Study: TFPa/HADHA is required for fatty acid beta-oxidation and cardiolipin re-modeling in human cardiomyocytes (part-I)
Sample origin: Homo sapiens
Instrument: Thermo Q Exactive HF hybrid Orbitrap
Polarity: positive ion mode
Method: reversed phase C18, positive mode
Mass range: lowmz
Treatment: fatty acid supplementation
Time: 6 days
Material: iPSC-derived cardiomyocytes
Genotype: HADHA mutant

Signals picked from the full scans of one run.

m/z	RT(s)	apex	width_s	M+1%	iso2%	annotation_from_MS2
750.5429	320	2.2e8	5	49	13	C43H77NO7P+
836.6161	320	1.2e7	3	58	16
770.6063	320	7.3e6	3	42	-
813.6097	320	2.2e6	8	-	-
776.5582	321	1.1e7	4	46	11	C45H78NO7P [M+H]+
757.6217	321	4.4e6	3	47	11	C43H86N2O6P+
790.5589	321	6.2e7	4	48	13
579.5345	322	1.6e7	4	43	7	C37H71O4+
761.5877	323	1.2e9	5	26	5
190.1428	323	2.6e7	5	12	-
760.5043	323	1.6e7	5	42	-
760.6501	323	1.3e7	5	38	-
190.3933	323	1.2e7	5	-	-
700.5283	323	5.4e6	5	42	-	C39H75NO7P+
760.4803	323	5.2e6	5	-	-
760.9667	323	2.2e6	5	44	-
760.5855	325	2.5e9	5	-	-	C42H82NO8P [M+H]+
190.1483	325	1.8e7	5	-	-
764.5955	325	8.8e6	5	-	-
190.3989	325	7.8e6	5	-	-
184.0734	325	5.1e6	5	-	-	C5H15NO4P+
190.6495	325	2.0e6	5	-	-
782.5665	326	5.3e6	7	39	-	C42H82NNaO8P+
798.6005	326	2.0e6	4	46	-
742.5382	326	5.5e6	4	49	14	C41H77NO8P+
726.5435	327	4.7e6	5	49	-	C41H76NO7P [M+H]+
786.6010	328	8.5e8	4	48	13	C44H85NO8P+
810.6004	328	1.8e8	4	52	14	C46H84NO8P [M+H]+
836.6161	328	2.6e7	3	54	15
196.6466	328	8.8e6	4	12	-
770.6039	328	6.7e6	8	39	10
196.6524	328	5.6e6	4	13	-
196.8973	328	4.3e6	4	-	-
196.9032	328	2.6e6	4	-	-
733.6219	329	4.5e6	4	56	14	C41H85N2O6P [M+H]+
738.5434	329	3.3e6	4	57	-
538.5193	330	9.1e6	4	42	7	Cer 34:1;O2, C34H67NO3 [M+H]+
794.5680	330	4.7e6	4	49	29	C45H81NO8P+
520.5087	330	2.7e6	4	45	-
692.5224	330	2.2e6	5	48	-
768.5535	331	2.2e7	5	46	13
748.5852	331	5.5e6	5	43	11	C41H82NO8P [M+H]+
816.5748	331	2.4e6	10	53	-
490.4252	332	1.8e7	4	35	6	alpha-TOCHOPHERYL ACETATE, C31H52O3 [M+NH4]+
518.4565	332	2.1e6	3	40	-
473.3987	332	3.1e6	4	30	-
768.5900	333	1.5e7	4	47	-	PC O-36:4, C44H82NO7P [M+H]+
808.5826	333	8.0e6	8	57	-
726.5433	333	6.8e6	5	47	16
718.5383	334	3.6e7	4	43	11	PE 34:1, C39H76NO8P [M+H]+
610.1838	335	4.1e6	4	64	41
738.5435	335	3.5e6	5	47	29
149.0233	336	1.6e7	10	-	-	C8H5O3+
768.5537	337	2.2e8	3	49	13
718.5741	337	8.8e7	3	44	-	PC O-32:1, C40H80NO7P [M+H]+
794.6051	337	1.8e7	7	52	-	PC O-38:5, C46H84NO7P [M+H]+
820.6207	337	4.8e6	5	52	-
192.1348	337	2.3e6	3	13	-
829.6791	337	2.1e6	3	55	17
790.5332	337	2.0e6	5	40	17
744.5542	338	5.6e7	4	44	12
794.5682	338	1.1e7	4	50	15	C45H81NO8P+
748.5848	338	6.0e6	4	38	11	C41H82NO8P [M+H]+
862.6317	338	2.3e6	5	67	19
744.5897	340	1.0e8	3	48	-
796.6197	340	1.4e7	8	53	14
822.6359	340	2.2e6	6	54	-
766.5719	340	2.8e6	3	47	-
720.5902	343	7.7e7	4	45	11	C40H83NO7P+
794.6056	343	2.5e7	4	51	-	PC O-38:5, C46H84NO7P [M+H]+
774.6003	343	1.7e7	4	47	12
842.5904	343	1.1e7	5	51	14	PS 40:3, C46H84NO10P [M+H]+
624.6398	343	8.1e6	4	44	11
532.4394	343	2.3e6	5	36	-
812.6162	343	1.2e8	4	50	14	C46H87NO8P+
752.5584	343	4.2e7	5	51	12
537.5352	343	4.1e7	4	38	8
776.5581	343	4.8e6	3	47	-	C45H79NO7P+
638.6556	343	3.4e6	3	61	12
582.5932	343	3.4e6	4	43	-
820.6209	343	2.9e6	4	62	-
834.5982	343	2.7e6	7	49	-
770.6053	344	2.8e7	5	50	-
726.5432	344	2.0e7	4	51	14
746.6060	345	1.2e8	5	47	12
853.3778	345	2.7e6	4	62	19
778.5742	347	5.9e6	5	51	-	C45H80NO7P [M+H]+
768.5879	347	4.6e6	4	51	-
774.5407	347	2.4e6	7	47	-
676.5278	349	4.3e6	4	42	9	C37H74NO7P [M+H]+
552.5350	350	1.8e7	4	38	8	Cer 35:1;O2, C35H69NO3 [M+H]+
796.6213	350	1.8e7	4	51	14
772.6207	350	1.5e7	5	47	10	PC O-36:2, C44H86NO7P [M+H]+
764.5739	350	6.9e6	4	-	-
574.5168	350	5.9e6	3	40	8
534.5243	350	5.9e6	4	38	9
708.5120	350	8.5e6	3	53	13
663.4536	351	2.0e7	4	47	12
750.5583	351	1.7e7	4	53	-
680.4803	351	9.6e6	4	44	11
765.5774	351	4.1e6	4	28	-
822.6370	351	2.2e6	4	-	-
149.0233	351	1.9e7	5	-	-	C8H5O3+
324.2168	351	4.7e6	16	19	-	C18H30NO4+
724.5252	351	3.0e6	3	42	-
702.5433	353	5.3e7	4	42	11	C39H76NO7P [M+H]+
838.6316	354	1.7e7	5	51	18
770.5690	354	1.2e7	5	48	11	C43H81NO8P+
774.5398	354	2.6e6	6	53	-
812.6161	354	1.0e8	4	51	14	C46H87NO8P+
759.6371	354	7.7e7	4	48	12	C43H87N2O6P [M+H]+
752.5588	355	1.3e8	3	48	12
785.6525	355	1.7e7	4	50	12	C45H90N2O6P+
778.5740	355	1.9e7	4	49	13
762.6005	357	1.5e8	4	48	12	PC 34:0, C42H84NO8P [M+H]+
728.5588	357	2.4e7	6	46	11	C41H78NO7P [M+H]+
551.5508	357	2.0e6	4	36	-
149.0233	358	1.7e7	2	-	-	C8H5O3+
784.5827	358	5.3e6	3	48	-	C42H84NNaO8P+
797.5873	358	3.2e6	4	33	-
811.6682	360	1.7e7	5	51	15	C47H92N2O6P+
149.0233	360	1.6e7	2	-	-	C8H5O3+
796.6209	361	9.4e6	5	49	-
810.5978	362	1.4e7	5	52	-	C44H86NNaO8P+
788.6167	362	4.6e8	4	50	13	C44H87NO8P+
149.0233	362	1.3e7	2	-	-	C8H5O3+
197.1505	362	4.7e6	4	13	-
197.1564	362	3.2e6	4	14	-
197.4012	362	2.3e6	4	-	-
550.6288	363	2.0e6	5	-	-
770.5696	365	7.4e7	4	51	13	PE 38:3, C43H80NO8P [M+H]+
814.6318	365	4.5e7	5	50	14	C46H88NO8P [M+H]+
149.0233	365	2.2e7	2	-	-	C8H5O3+
796.5842	365	8.5e6	4	45	14	C45H83NO8P+
551.5508	365	4.1e6	4	46	10
822.6372	365	4.1e6	5	56	-	C48H89NO7P+
792.5512	366	3.3e6	4	48	17
798.6367	367	9.4e6	5	51	15	PC O-38:3, C46H88NO7P [M+H]+
634.5405	367	2.7e6	4	42	13
720.5540	368	1.1e7	4	44	11	PE 34:0, C39H78NO8P [M+H]+
742.5361	368	1.9e6	4	40	14
149.0234	369	2.0e7	5	-	-	C8H5O3+
588.5325	370	6.4e6	3	37	8
566.5507	370	1.4e7	4	39	9	Cer 36:1;O2, C36H71NO3 [M+H]+
548.5401	370	4.1e6	4	38	11	Cer 36:1;O2, C36H71NO3 [M+H-H2O]+
824.6523	370	3.1e6	6	55	14	PC O-40:4, C48H90NO7P [M+H]+
660.5562	371	2.1e6	5	44	-
796.6214	371	5.5e6	4	52	-
746.5701	373	7.0e7	3	46	11
754.5744	373	4.4e7	3	51	13	C43H81NO7P+
840.6477	373	6.6e6	5	-	-
776.5564	373	3.0e6	6	51	-
149.0234	374	2.7e7	4	9	1	C8H5O3+
831.6951	374	6.6e6	4	57	15
799.6699	374	6.6e6	3	55	13	SM 41:2;O2, C46H91N2O6P [M+H]+
772.5851	374	6.1e6	4	46	13	C43H83NO8P+
768.5514	374	4.3e6	6	41	-
841.6504	374	3.4e6	5	30	-
610.5406	374	5.3e6	4	43	8
746.6053	374	4.0e6	4	51	-
780.5903	375	5.5e6	5	54	-	C45H82NO7P [M+H]+
615.4959	376	2.9e6	4	42	7
163.1328	377	3.0e6	38	-	-
641.5117	379	2.0e6	4	43	12
772.6213	380	5.0e6	6	49	-	PC O-36:2, C44H86NO7P [M+H]+
770.6037	381	2.1e6	4	43	-
748.6216	382	1.3e7	4	47	13	C42H87NO7P+
840.6479	382	9.5e6	4	54	16
780.5903	382	8.1e6	4	50	14
776.5564	382	2.6e6	5	51	-
754.5744	383	1.1e7	4	46	-	C43H80NO7P [M+H]+
565.5667	384	7.4e7	4	40	8	C36H73N2O2+
652.6715	384	2.2e7	5	45	10
610.6248	384	1.2e7	5	43	9	C38H80N3O2+
666.6872	384	9.2e6	4	50	11
158.0270	384	9.4e6	40	-	-
141.0004	384	3.1e6	103	-	-
587.5485	385	7.1e6	5	41	9
163.1328	386	2.9e6	10	-	-
774.6365	387	2.5e6	8	-	-	PC O-36:1, C44H88NO7P [M+H]+
301.1410	387	6.2e6	7	21	3
149.0234	388	1.9e7	4	-	-	C8H5O3+
704.5591	388	3.4e6	4	44	-	PE O-34:1, C39H78NO7P [M+H]+
436.3420	388	2.1e6	26	-	-
752.5565	390	1.9e6	5	48	-
835.6661	392	1.8e7	6	50	13	C47H93N2NaO6P+
730.5746	392	1.6e7	4	45	12	C41H81NO7P+
813.6846	393	2.1e8	4	52	15	C47H94N2O6P+
798.6008	393	1.0e7	4	52	15	PE 40:3, C45H84NO8P [M+H]+
203.4174	393	2.2e6	4	14	-
787.6688	395	6.1e7	4	50	13
149.0233	395	1.7e7	3	-	-	C8H5O3+
809.6509	396	7.4e6	4	50	13
790.6318	396	2.2e6	4	52	14	PC 36:0, C44H88NO8P [M+H]+
816.6478	396	4.4e6	5	-	-	PC 38:1, C46H90NO8P [M+H]+
817.6512	398	2.3e6	4	26	7
579.5823	398	2.0e6	4	42	-
548.5039	400	3.5e7	4	38	7	C35H66NO3+
149.0234	400	2.5e7	20	-	-	C8H5O3+
576.5353	400	8.6e6	4	40	8
